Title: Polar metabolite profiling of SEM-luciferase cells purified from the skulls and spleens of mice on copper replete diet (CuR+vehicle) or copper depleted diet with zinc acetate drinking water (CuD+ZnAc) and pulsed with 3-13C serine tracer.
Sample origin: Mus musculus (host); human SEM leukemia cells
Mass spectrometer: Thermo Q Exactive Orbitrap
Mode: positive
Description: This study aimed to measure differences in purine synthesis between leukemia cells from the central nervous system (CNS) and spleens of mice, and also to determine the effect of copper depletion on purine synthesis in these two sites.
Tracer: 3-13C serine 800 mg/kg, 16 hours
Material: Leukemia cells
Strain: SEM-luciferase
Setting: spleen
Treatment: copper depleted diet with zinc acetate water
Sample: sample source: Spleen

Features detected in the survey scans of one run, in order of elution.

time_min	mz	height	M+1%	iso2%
3.15	525.341	1.5e5	-	-
3.15	238.095	1.4e5	-	-
3.16	197.128	4.3e5	-	-
3.16	381.152	1.8e5	-	-
3.18	163.075	2.0e5	-	-
3.18	95.060	1.6e5	-	-
3.18	334.297	1.5e5	-	-
3.18	384.291	1.4e5	-	-
3.20	168.065	4.2e5	-	-
3.20	213.085	3.8e5	-	-
3.20	264.071	2.2e5	-	-
3.20	297.231	1.9e5	-	-
3.20	446.012	1.5e5	-	-
3.20	780.521	1.3e5	-	-
3.22	326.994	1.9e5	-	-
3.22	736.398	1.6e5	-	-
3.22	433.259	1.6e5	-	-
3.22	231.093	1.5e5	-	-
3.24	109.101	1.8e5	-	-
3.24	163.132	1.5e5	-	-
3.26	692.373	2.7e5	-	-
3.26	831.541	1.5e5	-	-
3.26	722.563	1.4e5	-	-
3.28	131.033	4.5e5	-	-
3.28	188.127	1.6e5	-	-
3.32	186.075	2.7e5	-	-
3.32	521.302	2.0e5	-	-
3.32	328.991	2.0e5	-	-
3.32	561.297	1.7e5	-	-
3.32	228.228	1.6e5	-	-
3.32	235.003	1.5e5	-	-
3.32	121.101	1.3e5	-	-
3.32	150.127	1.3e5	-	-
3.34	268.096	7.1e5	-	-
3.34	127.086	3.8e5	-	-
3.34	295.142	2.0e5	-	-
3.34	565.328	1.9e5	-	-
3.34	222.146	1.8e5	-	-
3.34	254.205	1.5e5	-	-
3.34	123.080	1.5e5	-	-
3.34	142.122	1.5e5	-	-
3.34	356.262	1.5e5	-	-
3.34	87.399	1.3e5	-	-
3.36	198.086	3.2e5	-	-
3.36	472.245	3.1e5	-	-
3.36	304.288	2.4e5	-	-
3.36	489.331	1.6e5	-	-
3.36	141.065	1.4e5	-	-
3.36	377.307	1.4e5	-	-
3.36	271.087	1.3e5	-	-
3.37	619.130	1.6e5	-	-
3.37	389.238	1.5e5	-	-
3.37	502.214	1.4e5	-	-
3.37	173.132	1.3e5	-	-
3.39	202.107	5.9e5	-	-
3.39	343.097	4.3e5	-	-
3.39	232.077	2.2e5	-	-
3.39	533.353	2.0e5	-	-
3.39	461.181	1.7e5	-	-
3.39	236.160	1.7e5	-	-
3.39	778.541	1.4e5	-	-
3.39	112.095	1.2e5	-	-
3.41	280.153	2.5e5	-	-
3.41	255.200	2.3e5	-	-
3.41	324.275	2.2e5	-	-
3.41	186.148	1.9e5	-	-
3.41	155.106	1.9e5	-	-
3.41	283.181	1.8e5	-	-
3.41	327.187	1.8e5	-	-
3.41	414.209	1.8e5	-	-
3.41	215.136	1.8e5	-	-
3.41	706.559	1.7e5	-	-
3.41	774.568	1.6e5	-	-
3.41	296.247	1.4e5	-	-
3.41	215.180	1.4e5	-	-
3.41	416.190	1.4e5	-	-
3.41	435.913	1.3e5	-	-
3.43	336.009	2.9e5	-	-
3.43	428.224	1.8e5	-	-
3.43	171.076	1.7e5	-	-
3.43	147.080	1.4e5	-	-
3.43	362.141	1.2e5	-	-
3.45	282.269	2.3e5	-	-
3.45	234.144	1.7e5	-	-
3.45	200.183	1.3e5	-	-
3.47	369.332	3.1e5	-	-
3.47	413.938	1.2e5	-	-
3.47	846.411	1.1e5	-	-
3.49	184.169	1.7e5	-	-
3.49	87.399	1.4e5	-	-
3.49	314.169	1.3e5	-	-
3.49	174.112	1.0e5	-	-
3.51	172.060	4.3e5	-	-
3.51	427.049	3.3e5	-	-
3.51	184.096	3.0e5	-	-
3.51	191.081	2.5e5	-	-
3.51	283.069	2.1e5	-	-
3.51	402.983	1.7e5	-	-
3.51	165.113	1.6e5	-	-
3.51	210.183	1.6e5	-	-
